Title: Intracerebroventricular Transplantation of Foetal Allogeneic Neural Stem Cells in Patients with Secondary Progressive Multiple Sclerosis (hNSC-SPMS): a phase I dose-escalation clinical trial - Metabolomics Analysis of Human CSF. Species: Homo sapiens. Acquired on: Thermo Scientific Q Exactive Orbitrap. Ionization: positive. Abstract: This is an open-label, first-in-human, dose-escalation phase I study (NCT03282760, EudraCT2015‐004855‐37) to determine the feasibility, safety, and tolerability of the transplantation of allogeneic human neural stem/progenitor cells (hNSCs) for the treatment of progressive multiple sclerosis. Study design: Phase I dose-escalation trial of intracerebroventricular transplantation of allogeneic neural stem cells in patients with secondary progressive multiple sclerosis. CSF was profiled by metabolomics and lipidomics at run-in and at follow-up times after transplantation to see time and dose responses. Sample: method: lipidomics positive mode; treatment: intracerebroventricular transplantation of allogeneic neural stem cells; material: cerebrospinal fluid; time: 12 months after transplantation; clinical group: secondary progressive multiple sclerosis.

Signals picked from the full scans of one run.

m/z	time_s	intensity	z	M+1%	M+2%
331.1061	8	1.0e4	-	-	-
674.7084	12	2.8e5	-	-	-
164.9205	12	2.7e5	-	-	-
504.6289	12	2.7e5	-	-	-
390.7087	12	2.6e5	-	-	-
602.5749	12	2.5e5	-	-	-
330.7531	12	2.1e5	-	-	-
185.1284	12	2.0e5	-	-	-
212.8388	12	1.7e5	-	-	-
436.7750	13	2.8e5	-	-	-
231.1202	13	2.7e5	-	-	-
320.8576	13	2.7e5	-	-	-
460.8195	13	2.6e5	-	-	-
410.7334	13	2.2e5	-	-	-
240.8517	13	2.1e5	-	-	-
458.8221	13	1.7e5	-	-	-
444.7878	14	2.8e5	-	-	-
502.7463	14	2.5e5	-	-	-
584.7494	14	2.4e5	-	-	-
442.7910	14	2.2e5	-	-	-
298.8102	14	2.0e5	-	-	-
478.7023	14	1.9e5	-	-	-
642.7079	14	1.7e5	-	-	-
586.7469	14	1.7e5	-	-	-
560.7048	14	1.7e5	-	-	-
506.6261	15	2.7e5	-	-	-
568.6613	15	2.1e5	-	-	-
656.6550	17	2.8e5	-	-	-
310.8756	17	2.7e5	-	-	-
842.7091	17	2.5e5	-	-	-
436.8004	17	2.5e5	-	-	-
564.7829	17	2.5e5	-	-	-
276.9616	17	2.5e5	-	-	-
274.7916	17	2.5e5	-	-	-
250.9200	17	2.4e5	-	-	-
770.5742	17	2.2e5	-	-	-
496.9292	17	2.2e5	-	-	-
762.7027	17	2.0e5	-	-	-
646.7860	17	1.9e5	-	-	-
214.8359	17	1.9e5	-	-	-
518.8039	17	1.8e5	-	-	-
474.8817	17	1.8e5	-	-	-
450.8373	17	1.8e5	-	-	-
414.9262	17	1.5e5	-	-	-
380.8132	18	2.8e5	-	-	-
349.1832	18	2.7e5	-	-	-
458.8481	18	2.6e5	-	-	-
840.7115	18	2.6e5	-	-	-
506.8251	18	2.3e5	-	-	-
866.7533	18	2.2e5	-	-	-
780.7554	18	2.2e5	-	-	-
164.0293	18	2.2e5	-	-	-
438.9708	18	2.1e5	-	-	-
890.7981	18	2.0e5	-	-	-
600.8063	18	2.0e5	-	-	-
922.7148	18	1.7e5	-	-	-
588.8279	18	1.7e5	-	-	-
165.0134	18	1.5e5	-	-	-
270.9806	18	1.4e5	-	-	-
552.9157	19	2.5e5	-	-	-
400.8896	19	2.5e5	-	-	-
210.0502	19	2.5e5	-	-	-
275.1462	19	2.4e5	-	-	-
520.9738	19	2.3e5	-	-	-
207.0143	19	2.3e5	-	-	-
152.0221	19	2.3e5	-	-	-
482.9132	19	2.3e5	-	-	-
312.9880	19	2.2e5	-	-	-
832.8394	19	2.1e5	-	-	-
774.8802	19	2.0e5	-	-	-
402.8864	19	2.0e5	-	-	-
946.7591	19	1.9e5	-	-	-
634.9188	19	1.9e5	-	-	-
540.8512	19	1.9e5	-	-	-
484.8637	19	1.9e5	-	-	-
495.0078	19	1.7e5	-	-	-
748.7565	19	1.7e5	-	-	-
277.1047	19	1.7e5	-	-	-
994.8477	19	1.6e5	-	-	-
389.0405	20	2.8e5	-	-	-
934.8924	20	2.6e5	-	-	-
384.8322	20	2.5e5	-	-	-
588.9607	20	2.5e5	-	-	-
688.7993	20	2.2e5	-	-	-
606.7964	20	2.2e5	-	-	-
452.9857	20	2.1e5	-	-	-
530.9561	20	2.1e5	-	-	-
413.0049	20	2.0e5	-	-	-
528.7882	20	1.8e5	-	-	-
286.9432	20	1.7e5	-	-	-
552.8325	20	1.6e5	-	-	-
577.0103	20	1.5e5	-	-	-
195.0875	20	1.5e5	-	-	-
342.9308	20	1.5e5	-	-	-
254.9827	22	2.8e5	-	-	-
231.6644	22	2.7e5	-	-	-
616.9921	22	2.7e5	-	-	-
508.9346	22	2.5e5	-	-	-
395.0275	22	2.5e5	-	-	-
554.9992	22	2.5e5	-	-	-
426.9305	22	2.3e5	-	-	-
530.8982	22	2.3e5	-	-	-
805.0422	22	2.0e5	-	-	-
784.8957	22	1.7e5	-	-	-
149.0185	22	1.7e5	-	-	-
406.9676	22	1.2e5	-	-	-
322.9702	22	1.2e5	-	-	-
633.1495	23	2.7e5	1	62	-
472.9395	23	2.6e5	-	-	-
500.9917	23	2.5e5	-	-	-
702.8911	23	2.5e5	-	-	-
582.9948	23	2.5e5	-	-	-
184.9772	23	2.5e5	-	-	-
418.9886	23	2.5e5	-	-	-
286.8598	23	2.4e5	-	-	-
554.9171	23	2.3e5	-	-	-
390.9364	23	2.3e5	-	-	-
228.0216	23	2.1e5	-	-	-
808.9384	23	1.9e5	-	-	-
222.1464	23	1.8e5	-	-	-
948.9833	23	1.6e5	-	-	-
200.0405	23	1.3e5	-	-	-
441.2242	24	1.9e5	-	-	-
341.0335	24	1.6e5	-	-	-
399.1774	24	1.6e5	-	-	-
287.0168	24	1.5e5	-	-	-
413.2656	24	1.3e5	-	-	-
415.0518	24	9.6e4	-	-	-
315.1775	24	9.1e4	-	-	-
381.1670	24	8.1e4	-	-	-
334.2348	25	1.5e5	-	-	-
423.2135	25	1.3e5	-	-	-
286.9963	25	1.2e5	-	-	-
397.1408	25	8.3e4	-	-	-
204.9932	25	7.8e4	-	-	-
483.2711	25	7.4e4	-	-	-
298.1777	27	1.7e5	-	-	-
649.1232	27	1.1e5	-	-	-
363.1561	27	4.8e4	-	-	-
335.1250	27	4.3e4	-	-	-
228.1956	28	2.2e5	-	-	-
330.9566	28	4.3e4	-	-	-
266.1512	28	4.0e4	-	-	-
272.0172	28	3.8e4	-	-	-
575.0155	29	2.5e5	1	25	-
519.1959	29	1.8e5	1	35	-
397.2005	29	1.6e5	-	-	-
657.0179	29	1.4e5	1	41	-
295.1173	29	1.2e5	-	-	-
739.0205	29	1.1e5	-	-	-
135.0803	29	8.6e4	-	-	-
427.0676	29	7.3e4	-	-	-
163.0752	29	6.8e4	-	-	-
754.9977	29	6.3e4	-	-	-
598.9766	29	6.2e4	-	-	-
821.0232	29	5.8e4	-	-	-
680.9785	29	5.5e4	-	-	-
321.0854	29	4.3e4	-	-	-
762.9822	29	4.2e4	-	-	-
696.9555	29	3.8e4	-	-	-
304.0080	29	3.7e4	-	-	-
228.9834	29	3.3e4	-	-	-
556.9948	29	3.0e4	-	-	-
508.9899	30	2.1e5	1	16	-
426.9868	30	1.8e5	-	-	-
590.9927	30	1.3e5	-	-	-
461.2722	30	1.3e5	-	-	-
446.2531	30	7.8e4	-	-	-
363.9546	30	7.0e4	-	-	-
180.9782	30	5.6e4	-	-	-
672.9953	32	8.2e4	-	-	-
409.2558	32	5.4e4	-	-	-
288.0299	32	4.7e4	-	-	-
130.0862	32	2.3e4	-	-	-
353.0696	33	1.3e5	-	-	-
222.0049	33	9.0e4	-	-	-
262.1774	33	6.2e4	-	-	-
192.1381	33	5.1e4	-	-	-
251.1494	33	2.5e4	-	-	-
237.1847	33	2.2e4	-	-	-
617.0041	34	3.7e4	-	-	-
699.0059	34	2.7e4	-	-	-
223.1691	34	2.0e4	-	-	-
206.0273	36	1.1e5	-	-	-
452.9979	36	8.1e4	-	-	-
355.0279	37	1.5e5	-	-	-
241.0358	37	6.9e4	-	-	-
370.9951	37	5.7e4	-	-	-
225.1483	37	5.6e4	-	-	-
535.0017	37	5.2e4	-	-	-
183.0114	37	5.2e4	-	-	-
415.1511	37	4.7e4	-	-	-
336.2504	37	2.5e4	-	-	-
360.9580	38	5.1e4	-	-	-
505.1981	38	4.7e4	-	-	-
391.0908	38	4.1e4	-	-	-
457.1982	38	4.0e4	-	-	-
435.0547	38	3.7e4	-	-	-
154.1199	38	2.4e4	-	-	-
169.1334	38	1.9e4	-	-	-
301.0116	39	5.5e4	-	-	-
198.9889	39	4.4e4	-	-	-
276.1934	39	4.1e4	-	-	-
348.9897	39	4.0e4	-	-	-
367.2452	39	3.2e4	-	-	-
487.2797	39	3.1e4	-	-	-
369.2620	39	2.9e4	-	-	-
553.0204	39	2.2e4	-	-	-
184.1331	39	2.0e4	-	-	-
345.0464	41	1.3e5	-	-	-
279.0298	41	1.1e5	-	-	-
339.0423	41	1.0e5	-	-	-
331.1878	41	9.9e4	-	-	-
345.0588	41	6.1e4	-	-	-
287.0345	41	5.6e4	-	-	-
367.0409	41	5.4e4	-	-	-
326.0644	41	5.1e4	-	-	-
361.0237	41	4.7e4	-	-	-
327.0075	41	4.6e4	-	-	-
367.0283	41	4.4e4	-	-	-
407.1011	41	4.2e4	-	-	-
362.9567	41	3.5e4	-	-	-
350.2089	41	3.0e4	-	-	-
521.1831	41	2.3e4	-	-	-
281.9516	42	5.0e4	-	-	-
294.2425	42	4.5e4	-	-	-
221.1171	42	4.5e4	-	-	-
288.9918	43	1.3e5	-	-	-
513.0062	43	3.1e4	-	-	-
252.0346	45	1.2e5	-	-	-
209.1534	45	4.8e4	-	-	-
144.0324	45	3.1e4	-	-	-
569.1918	45	3.0e4	-	-	-
540.1470	45	2.9e4	-	-	-
350.0015	45	2.8e4	-	-	-
292.2269	45	2.5e4	-	-	-
230.1748	45	2.5e4	-	-	-
420.3312	45	2.1e4	-	-	-
289.0586	46	2.7e5	-	-	-
333.1184	46	2.5e5	-	-	-
266.0691	46	2.4e5	-	-	-
284.1207	46	2.3e5	-	-	-
285.1172	46	2.2e5	-	-	-
329.1262	46	2.2e5	1	14	-
228.0210	46	2.2e5	-	-	-
271.0479	46	2.2e5	-	-	-
338.1082	46	2.1e5	1	19	-
334.1157	46	1.9e5	-	-	-
331.1054	46	1.8e5	-	-	-
249.0573	46	1.7e5	-	-	-
397.0829	46	1.6e5	-	-	-
265.0888	46	1.5e5	-	-	-
229.0188	46	1.4e5	-	-	-
137.7194	46	1.3e5	-	-	-
251.0367	46	1.3e5	-	-	-
266.0866	46	1.2e5	-	-	-
209.0112	46	1.1e5	-	-	-
230.0004	46	1.1e5	-	-	-
359.1187	46	1.1e5	-	-	-
286.0988	46	9.8e4	-	-	-
230.9805	46	9.7e4	-	-	-
375.0299	46	8.9e4	-	-	-
287.0966	46	8.8e4	-	-	-
302.0573	46	8.7e4	-	-	-
230.9980	46	8.5e4	-	-	-
288.0783	46	7.3e4	-	-	-
210.9906	46	7.2e4	-	-	-
253.0159	46	7.1e4	-	-	-
253.9963	46	6.6e4	-	-	-
419.0648	46	6.6e4	-	-	-
419.0772	46	6.6e4	-	-	-
270.0674	46	6.0e4	-	-	-
289.0758	46	6.0e4	-	-	-
357.1388	46	5.6e4	-	-	-
254.0139	46	5.3e4	-	-	-
284.0292	46	5.3e4	-	-	-
208.0313	46	5.2e4	-	-	-
268.0891	46	5.0e4	-	-	-
192.9795	46	4.9e4	-	-	-
191.0001	46	4.9e4	-	-	-
308.1164	46	4.6e4	-	-	-
228.0385	46	4.1e4	-	-	-
271.0652	46	4.0e4	-	-	-
568.9986	46	2.5e4	-	-	-
144.1018	46	2.5e4	-	-	-
155.1177	46	2.3e4	-	-	-
172.0967	46	2.0e4	-	-	-
295.1173	47	1.6e5	-	-	-
135.0803	47	1.1e5	-	-	-
188.1756	47	3.1e4	-	-	-
209.1282	47	2.7e4	-	-	-
446.9805	47	2.4e4	-	-	-
611.1659	47	2.3e4	-	-	-
439.1992	48	2.4e5	-	-	-
446.2529	48	2.0e5	-	-	-
397.2006	48	1.8e5	-	-	-
519.1963	48	1.5e5	-	-	-
846.4407	48	1.4e5	-	-	-
488.2998	48	1.2e5	-	-	-
529.2908	48	1.0e5	-	-	-
504.2956	48	7.7e4	-	-	-
516.3321	48	6.7e4	-	-	-
490.2798	48	6.6e4	-	-	-
222.0550	48	6.5e4	-	-	-
494.1726	48	3.6e4	-	-	-
705.2106	48	3.2e4	-	-	-
187.1440	48	3.2e4	-	-	-
310.2362	48	2.8e4	-	-	-
239.1488	48	2.8e4	-	-	-
762.1782	48	2.6e4	-	-	-
596.2231	48	2.2e4	-	-	-
455.2533	50	6.4e4	-	-	-
255.1929	50	4.2e4	-	-	-
471.0181	50	4.0e4	-	-	-
148.1331	50	2.4e4	-	-	-
206.0773	51	6.7e4	-	-	-
280.9539	51	2.6e4	-	-	-
220.9709	51	2.2e4	-	-	-
582.2063	51	2.2e4	-	-	-
154.0838	51	1.6e4	-	-	-
142.0348	52	1.5e5	-	-	-
183.0614	52	1.0e5	-	-	-
227.1057	52	7.5e4	-	-	-
349.0003	52	6.3e4	-	-	-
431.0037	52	4.8e4	-	-	-
202.0559	52	3.8e4	-	-	-
204.0900	52	3.7e4	-	-	-
183.0978	52	3.3e4	-	-	-
284.2948	52	2.2e4	-	-	-
241.0493	52	2.0e4	-	-	-
211.1692	52	1.7e4	-	-	-
486.9952	54	3.9e4	-	-	-
249.1848	54	3.0e4	-	-	-
488.1096	54	1.8e4	-	-	-
154.1214	54	1.6e4	-	-	-
389.0151	55	6.3e4	-	-	-
353.0694	55	5.4e4	-	-	-
431.3151	55	2.8e4	-	-	-
508.1886	55	2.3e4	-	-	-
200.1131	55	1.8e4	-	-	-
613.1635	55	1.7e4	-	-	-
391.0122	55	1.7e4	-	-	-
335.1253	56	4.9e4	-	-	-
489.2243	56	2.8e4	-	-	-
371.3157	56	2.5e4	-	-	-
199.0389	57	3.9e4	-	-	-
200.2009	57	3.8e4	-	-	-
390.2974	57	2.6e4	-	-	-
457.1986	57	2.3e4	-	-	-
486.0947	59	7.6e4	-	-	-
318.2402	59	6.7e4	-	-	-
179.0763	59	5.0e4	-	-	-
279.2317	59	4.4e4	-	-	-
160.0454	59	4.2e4	-	-	-
505.1984	59	2.2e4	-	-	-
420.9697	59	2.0e4	-	-	-
210.1488	59	1.6e4	-	-	-
301.1408	60	1.3e5	-	-	-
205.0859	60	4.5e4	-	-	-
354.3111	60	3.4e4	-	-	-
209.0808	60	3.3e4	-	-	-
521.1832	60	2.8e4	-	-	-
427.0885	60	2.6e4	-	-	-
397.1412	60	2.6e4	-	-	-
167.1542	60	2.0e4	-	-	-
487.2801	61	2.5e4	-	-	-
230.1749	61	2.0e4	-	-	-
381.1666	61	1.7e4	-	-	-
186.1124	61	1.7e4	-	-	-
204.1595	61	1.6e4	-	-	-
185.0590	61	1.6e4	-	-	-
413.0727	63	2.4e5	1	26	17
158.0124	63	1.0e5	-	-	-
244.1029	63	8.4e4	-	-	-
429.0468	63	7.6e4	-	-	-
375.0767	63	2.7e4	-	-	-
218.1064	63	2.6e4	-	-	-
346.1257	63	2.6e4	-	-	-
390.0169	63	2.5e4	-	-	-
225.0716	63	2.4e4	-	-	-
408.1169	63	2.1e4	-	-	-
505.0856	63	1.9e4	-	-	-
319.0549	63	1.9e4	-	-	-
194.1178	63	1.8e4	-	-	-
471.2139	63	1.7e4	-	-	-
198.1852	63	1.6e4	-	-	-
404.9928	64	5.2e4	-	-	-
182.0316	64	2.8e4	-	-	-
363.1560	64	2.4e4	-	-	-
174.1124	64	1.4e4	-	-	-
487.0918	65	1.5e5	1	44	23
297.2035	65	9.4e4	-	-	-
503.0653	65	8.7e4	-	-	-
385.1193	65	6.4e4	-	-	-
465.1097	65	4.4e4	-	-	-
269.2108	65	4.4e4	-	-	-
448.0993	65	4.0e4	-	-	-
489.1457	65	2.1e4	-	-	-
223.1439	65	2.0e4	-	-	-
242.1235	65	1.9e4	-	-	-
